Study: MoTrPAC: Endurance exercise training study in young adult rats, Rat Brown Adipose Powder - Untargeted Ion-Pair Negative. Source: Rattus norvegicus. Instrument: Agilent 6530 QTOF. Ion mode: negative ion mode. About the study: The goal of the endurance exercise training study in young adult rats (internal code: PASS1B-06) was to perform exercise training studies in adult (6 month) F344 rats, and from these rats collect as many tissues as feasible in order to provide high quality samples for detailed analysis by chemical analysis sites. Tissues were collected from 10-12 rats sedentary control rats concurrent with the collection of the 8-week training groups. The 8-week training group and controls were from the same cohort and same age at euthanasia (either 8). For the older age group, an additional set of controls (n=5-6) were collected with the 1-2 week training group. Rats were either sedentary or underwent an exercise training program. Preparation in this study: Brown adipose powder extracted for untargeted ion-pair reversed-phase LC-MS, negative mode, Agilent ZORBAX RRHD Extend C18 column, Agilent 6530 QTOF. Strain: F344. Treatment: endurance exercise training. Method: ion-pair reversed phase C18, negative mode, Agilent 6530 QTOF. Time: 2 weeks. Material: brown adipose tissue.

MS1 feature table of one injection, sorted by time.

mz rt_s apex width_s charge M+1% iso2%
682.256 146 2.7e3 13 - - -
402.160 146 2.5e3 9 - - -
776.210 146 2.4e3 13 - - -
294.095 147 1.0e4 21 - - -
523.156 147 9.4e3 21 - - -
541.129 147 8.3e3 12 - - -
114.935 147 6.4e3 18 - - -
535.110 147 4.3e3 12 - - -
676.234 147 4.1e3 12 - - -
543.125 147 3.7e3 21 - - -
499.068 147 3.3e3 14 - - -
619.112 147 2.8e3 16 - - -
200.056 147 2.7e3 13 - - -
397.143 147 2.4e3 9 - - -
376.098 148 7.2e3 25 - - -
623.133 148 6.1e3 19 - - -
446.067 148 4.4e3 28 - - -
118.929 148 4.3e3 19 - - -
605.159 148 4.2e3 23 - - -
699.115 148 4.0e3 12 - - -
390.051 148 4.0e3 18 - - -
458.103 148 3.9e3 8 - - -
487.133 148 3.9e3 11 - - -
478.142 148 3.7e3 13 - - -
131.946 148 3.0e3 16 - - -
548.038 148 2.8e3 18 - - -
345.991 148 2.5e3 23 - - -
371.082 148 2.4e3 22 - - -
538.122 148 2.4e3 16 - - -
452.083 149 9.9e3 10 1 24 -
325.066 149 8.9e3 10 1 20 -
534.084 149 5.9e3 9 - - -
464.037 149 4.5e3 25 - - -
628.044 149 4.4e3 11 1 36 -
610.071 149 3.8e3 7 - - -
528.069 149 3.7e3 13 - - -
111.021 149 3.6e3 12 - - -
472.126 149 2.9e3 14 - - -
554.128 149 2.9e3 9 - - -
705.135 149 2.8e3 21 - - -
588.027 149 2.7e3 8 - - -
466.034 149 2.5e3 22 - - -
467.048 149 2.4e3 10 - - -
572.099 149 2.4e3 5 - - -
359.003 150 1.1e4 9 1 16 93
546.041 150 4.9e3 12 - - -
552.059 150 4.4e3 13 - - -
441.007 150 4.3e3 8 - - -
367.974 150 2.5e3 9 - - -
407.068 150 2.5e3 7 - - -
401.052 151 4.5e3 8 - - -
423.031 151 4.3e3 6 - - -
382.982 151 2.7e3 6 - - -
61.989 151 2.4e3 30 - - -
505.032 152 3.1e3 9 - - -
658.946 152 2.5e3 7 - - -
640.967 153 3.1e3 13 - - -
449.976 153 2.6e3 10 - - -
614.924 153 2.5e3 15 - - -
480.985 154 9.5e3 16 - - -
474.968 154 9.1e3 18 1 25 55
562.987 154 4.1e3 15 - - -
620.999 154 3.5e3 13 - - -
143.991 154 3.1e3 14 - - -
381.009 155 1.3e4 17 - - -
463.012 155 1.0e4 15 - - -
556.970 155 9.6e3 16 - - -
538.997 155 6.3e3 14 - - -
638.972 155 5.4e3 13 - - -
498.982 155 4.7e3 17 - - -
510.935 155 4.1e3 16 - - -
296.900 155 3.9e3 15 - - -
720.974 155 3.2e3 10 1 40 54
518.950 155 2.6e3 15 - - -
464.023 155 2.4e3 7 - - -
398.982 156 1.1e4 18 1 16 39
456.995 156 7.5e3 16 - - -
392.965 156 6.4e3 27 1 25 -
545.014 156 4.1e3 13 - - -
576.940 156 3.6e3 14 1 42 62
387.026 156 3.2e3 12 - - -
532.923 156 2.8e3 14 - - -
390.861 156 2.6e3 21 - - -
550.954 156 2.4e3 13 - - -
574.949 157 4.8e3 16 - - -
416.977 157 4.4e3 16 - - -
558.965 157 4.4e3 14 - - -
632.954 157 3.4e3 13 - - -
656.948 157 3.3e3 13 - - -
529.923 157 3.3e3 18 - - -
658.940 157 2.8e3 12 - - -
534.923 157 2.7e3 25 - - -
616.926 157 2.5e3 17 - - -
314.872 157 2.4e3 17 - - -
374.993 158 9.7e3 17 - - -
516.954 158 6.3e3 13 - - -
422.998 158 5.3e3 15 - - -
340.995 158 4.6e3 15 - - -
249.979 158 4.3e3 20 - - -
482.983 158 4.2e3 16 1 33 -
305.023 158 3.7e3 17 - - -
580.985 158 3.4e3 15 - - -
223.020 158 3.4e3 13 - - -
511.951 158 3.2e3 16 - - -
505.000 158 3.0e3 17 - - -
557.972 158 3.0e3 13 - - -
494.936 158 2.8e3 16 - - -
592.935 158 2.8e3 16 - - -
352.947 158 2.5e3 21 - - -
374.926 158 2.5e3 28 - - -
554.870 158 2.4e3 11 - - -
236.972 159 9.0e3 28 - - -
316.979 159 7.9e3 28 1 15 50
232.869 159 5.3e3 31 - - -
291.989 159 4.6e3 20 - - -
267.935 159 3.7e3 16 - - -
429.949 159 3.3e3 19 - - -
378.905 159 3.1e3 11 - - -
365.918 159 3.0e3 25 - - -
396.876 159 3.0e3 15 - - -
550.887 159 2.7e3 17 - - -
447.921 159 2.5e3 19 - - -
412.934 159 2.4e3 24 - - -
440.969 159 2.4e3 22 - - -
598.958 160 4.1e3 18 - - -
394.961 160 3.5e3 13 - - -
450.923 160 3.0e3 26 - - -
218.007 160 2.9e3 15 - - -
435.964 160 2.8e3 19 - - -
552.885 161 2.5e3 14 - - -
492.946 162 3.2e3 20 - - -
514.956 162 3.1e3 20 - - -
982.001 171 2.9e3 24 - - -
305.023 179 4.7e3 15 1 20 31
129.060 182 8.1e3 11 - - -
287.050 182 3.0e3 12 - - -
327.005 184 2.7e3 12 - - -
387.117 186 4.3e3 9 - - -
217.854 187 3.5e3 77 - - -
358.946 188 3.4e3 11 - - -
216.854 189 1.3e4 79 - - -
276.942 189 4.0e3 23 - - -
556.971 194 3.8e3 37 1 40 -
410.938 195 3.2e3 39 - - -
534.917 195 2.7e3 16 - - -
296.899 195 2.7e3 13 - - -
576.928 196 3.1e3 11 - - -
440.966 198 3.2e3 34 - - -
173.013 199 2.5e3 19 - - -
518.950 200 2.8e3 34 - - -
296.901 200 2.6e3 37 - - -
422.997 201 4.6e3 35 - - -
558.955 201 2.5e3 12 - - -
416.979 202 4.6e3 33 - - -
534.923 202 3.1e3 25 - - -
574.949 202 2.9e3 26 - - -
435.965 202 2.7e3 40 - - -
340.994 204 5.4e3 31 - - -
267.935 205 4.2e3 36 - - -
352.949 205 2.5e3 21 - - -
158.939 207 9.4e3 39 - - -
505.001 207 2.8e3 34 - - -
494.936 207 2.7e3 20 - - -
334.977 208 2.8e3 36 - - -
598.956 210 3.3e3 35 1 32 -
447.921 211 3.0e3 37 - - -
176.988 211 2.6e3 34 - - -
291.989 213 8.5e3 38 - - -
498.983 215 4.0e3 33 - - -
576.936 215 2.4e3 14 - - -
368.923 216 2.7e3 73 - - -
118.926 217 2.9e3 23 - - -
476.962 217 2.7e3 38 - - -
511.951 217 2.6e3 11 - - -
429.949 218 5.1e3 27 - - -
434.950 218 4.5e3 39 - - -
365.919 218 3.9e3 34 1 28 -
529.924 218 3.4e3 27 - - -
249.978 219 5.9e3 34 - - -
347.946 219 3.6e3 36 - - -
251.974 219 2.5e3 18 - - -
349.077 220 4.1e3 5 - - -
425.062 220 2.9e3 5 - - -
189.957 220 2.8e3 38 - - -
443.034 221 3.4e3 6 - - -
436.108 222 3.2e3 5 - - -
326.017 222 2.4e3 5 - - -
414.127 223 5.6e3 13 - - -
371.001 223 4.6e3 5 - - -
316.084 225 6.6e3 11 1 20 -
366.999 225 3.8e3 21 - - -
678.063 225 3.2e3 9 - - -
227.960 226 3.9e3 8 - - -
347.016 226 3.3e3 11 - - -
500.081 226 3.1e3 11 1 23 -
349.019 227 1.0e4 11 1 21 39
215.961 227 1.0e4 7 - - -
132.923 227 9.1e3 6 - - -
201.981 227 6.8e3 8 1 19 -
102.056 227 4.5e3 11 - - -
478.099 227 4.0e3 8 - - -
115.921 228 6.8e3 7 - - -
100.933 228 3.2e3 8 - - -
147.050 229 3.3e3 12 - - -
515.046 230 6.8e3 11 1 48 -
700.047 230 2.7e3 11 1 51 -
346.011 231 1.1e4 11 - - -
353.028 231 6.9e3 13 - - -
337.063 231 5.0e3 13 1 18 -
537.028 231 3.3e3 5 - - -
214.989 231 3.1e3 7 - - -
258.980 231 2.9e3 5 - - -
168.028 232 5.6e3 7 - - -
522.063 232 3.7e3 8 - - -
244.014 233 3.7e3 7 - - -
117.929 234 4.5e3 10 - - -
326.018 234 3.1e3 6 - - -
436.109 234 3.1e3 10 - - -
385.009 234 2.5e3 9 - - -
134.895 235 3.0e3 10 - - -
443.035 236 3.5e3 9 - - -
114.935 236 2.5e3 15 - - -
349.077 237 3.5e3 9 - - -
425.063 237 2.9e3 8 - - -
440.028 237 2.9e3 9 - - -
316.979 239 6.5e3 28 - - -
392.965 239 5.9e3 25 - - -
429.949 240 4.5e3 24 1 29 -
394.961 240 2.6e3 25 - - -
529.924 241 4.9e3 24 - - -
498.982 241 3.8e3 24 - - -
574.946 242 3.5e3 24 - - -
605.910 242 2.7e3 22 - - -
141.017 243 1.0e4 26 - - -
398.982 243 6.4e3 25 - - -
474.967 243 5.4e3 24 - - -
576.939 243 2.9e3 25 - - -
334.977 243 2.7e3 24 - - -
598.956 243 2.7e3 23 - - -
516.955 244 4.0e3 22 1 32 -
340.994 244 3.2e3 24 - - -
463.012 244 3.0e3 23 - - -
456.996 244 2.9e3 26 - - -
556.971 245 4.0e3 25 - - -
416.979 245 3.5e3 25 - - -
476.965 245 2.7e3 22 - - -
216.854 246 6.5e3 30 - - -
118.926 246 3.0e3 28 - - -
159.940 246 2.4e3 27 - - -
244.014 248 3.5e3 5 - - -
368.924 248 2.7e3 27 - - -
447.922 249 4.2e3 27 - - -
232.869 250 4.9e3 26 - - -
455.994 250 2.9e3 25 - - -
449.917 250 2.7e3 25 - - -
236.972 251 7.2e3 30 - - -
130.944 251 5.4e3 28 - - -
434.951 251 4.4e3 24 - - -
59.014 251 3.8e3 30 - - -
492.945 251 3.0e3 25 - - -
374.992 252 7.5e3 23 - - -
480.985 252 4.6e3 25 - - -
347.946 252 4.4e3 25 - - -
435.965 252 3.5e3 24 - - -
410.939 252 3.4e3 28 - - -
531.920 252 2.6e3 25 1 56 -
299.006 253 8.9e3 25 - - -
267.935 253 5.8e3 27 1 24 -
251.974 253 3.3e3 27 - - -
232.975 253 3.2e3 31 - - -
318.975 253 2.6e3 26 - - -
207.967 253 2.6e3 12 - - -
422.996 254 4.1e3 20 - - -
447.070 254 2.8e3 8 - - -
289.080 254 2.5e3 10 - - -
365.067 254 2.4e3 10 - - -
381.009 255 5.0e3 24 - - -
400.979 255 3.0e3 22 - - -
511.952 256 4.0e3 25 - - -
124.008 257 6.5e3 12 - - -
412.933 257 3.0e3 28 - - -
199.851 257 2.4e3 29 - - -
386.987 260 3.1e3 10 - - -
287.050 261 1.2e4 6 - - -
317.980 261 7.5e3 6 1 29 -
231.956 261 6.4e3 5 - - -
200.973 261 5.4e3 8 - - -
244.963 261 3.0e3 8 - - -
303.015 262 6.0e3 6 1 13 -
436.053 262 5.5e3 6 - - -
320.987 262 4.4e3 6 1 35 44
472.999 262 2.9e3 7 - - -
442.070 262 2.7e3 5 - - -
324.998 263 3.3e3 5 - - -
229.998 264 5.5e3 11 1 15 -
266.946 265 1.3e4 9 - - -
124.011 266 2.4e3 13 - - -
335.050 267 9.0e3 7 1 18 -
282.944 267 4.0e3 8 - - -
197.032 268 1.1e4 10 1 11 -
325.010 268 2.7e3 8 - - -
300.953 268 2.5e3 10 - - -
165.005 269 1.3e4 9 - - -
364.966 269 4.0e3 7 - - -
373.025 269 3.1e3 7 - - -
166.013 270 4.2e3 7 - - -
449.975 271 2.4e3 18 - - -
423.001 273 2.7e3 16 - - -
511.954 274 3.7e3 7 - - -
456.996 274 3.3e3 37 - - -
365.136 275 5.5e3 9 - - -
410.939 275 3.3e3 17 - - -
400.979 275 2.6e3 18 - - -
394.963 275 2.4e3 15 - - -
511.951 276 4.2e3 12 - - -
474.968 277 5.2e3 15 - - -
516.957 277 2.8e3 13 - - -
611.924 277 2.7e3 56 - - -
398.982 278 6.5e3 17 - - -
381.009 278 4.6e3 17 - - -
232.870 278 4.6e3 14 - - -
416.980 278 3.1e3 15 - - -
574.943 278 2.5e3 21 1 48 87
374.992 279 5.1e3 17 - - -
392.965 279 4.9e3 21 1 24 -
556.971 279 3.4e3 14 - - -
463.012 279 2.9e3 15 - - -
965.999 281 3.6e3 5 - - -
119.036 281 2.7e3 6 - - -
218.007 281 2.7e3 29 - - -
982.996 282 5.4e3 5 - - -
1155.977 282 5.3e3 6 - - -
1122.959 282 5.0e3 5 1 46 -
1062.018 282 4.9e3 6 - - -
955.972 282 4.8e3 5 - - -
1035.938 282 4.5e3 5 - - -
117.929 283 3.2e3 53 - - -
577.017 283 2.4e3 11 1 57 -
246.074 284 1.2e4 8 1 13 -
322.061 284 1.2e4 10 1 21 -
337.026 284 1.1e4 8 1 32 -
351.132 284 1.1e4 6 1 25 -
442.083 284 9.5e3 6 1 45 -
427.118 284 8.3e3 7 1 24 -
500.002 284 6.4e3 7 - - -
445.091 284 5.7e3 7 1 32 44
173.962 284 4.8e3 8 - - -
360.162 284 4.8e3 5 - - -
394.944 284 4.3e3 6 1 32 -
173.102 284 4.1e3 7 - - -
524.086 284 3.8e3 5 - - -
498.021 284 3.6e3 13 - - -
614.178 284 3.6e3 4 - - -
527.095 284 3.5e3 8 - - -
337.927 284 3.2e3 9 - - -
486.066 284 3.0e3 8 - - -
436.149 284 3.0e3 6 - - -
485.033 284 3.0e3 7 - - -
295.014 284 2.9e3 6 - - -
328.078 284 2.8e3 9 - - -
609.097 284 2.7e3 6 - - -
562.051 284 2.7e3 9 - - -
454.998 284 2.6e3 9 - - -
495.015 284 2.5e3 7 - - -
470.975 284 2.5e3 9 - - -
502.104 284 2.4e3 5 - - -
334.920 284 2.4e3 9 - - -
404.064 285 7.3e3 11 1 25 -
340.033 285 7.0e3 9 1 30 44
422.037 285 6.9e3 9 1 33 41
509.121 285 5.2e3 7 - - -
419.029 285 4.6e3 9 1 38 -
532.176 285 4.6e3 5 - - -
372.992 285 4.1e3 8 - - -
451.113 285 4.1e3 5 - - -
501.027 285 3.9e3 9 - - -
280.013 285 3.5e3 8 - - -
503.006 285 3.3e3 8 - - -
580.024 285 3.0e3 9 - - -
454.121 285 2.6e3 4 - - -
480.049 285 2.5e3 8 - - -
263.996 285 2.4e3 7 - - -
124.008 286 6.1e3 11 - - -
504.040 286 3.5e3 11 1 38 56
103.921 286 3.0e3 11 - - -
552.977 286 2.9e3 11 - - -
634.978 286 2.5e3 9 - - -
476.962 286 2.4e3 37 - - -
480.986 289 4.2e3 22 - - -
159.940 290 3.0e3 32 - - -
531.920 295 2.5e3 47 1 49 -
141.017 297 9.9e3 62 - - -
412.934 297 3.3e3 42 - - -
316.979 298 5.7e3 42 - - -
118.925 298 5.4e3 48 - - -
627.017 298 4.0e3 11 1 31 -
410.939 299 3.6e3 39 - - -
368.923 299 2.7e3 40 - - -
657.946 299 2.4e3 24 - - -
447.922 300 6.8e3 41 - - -
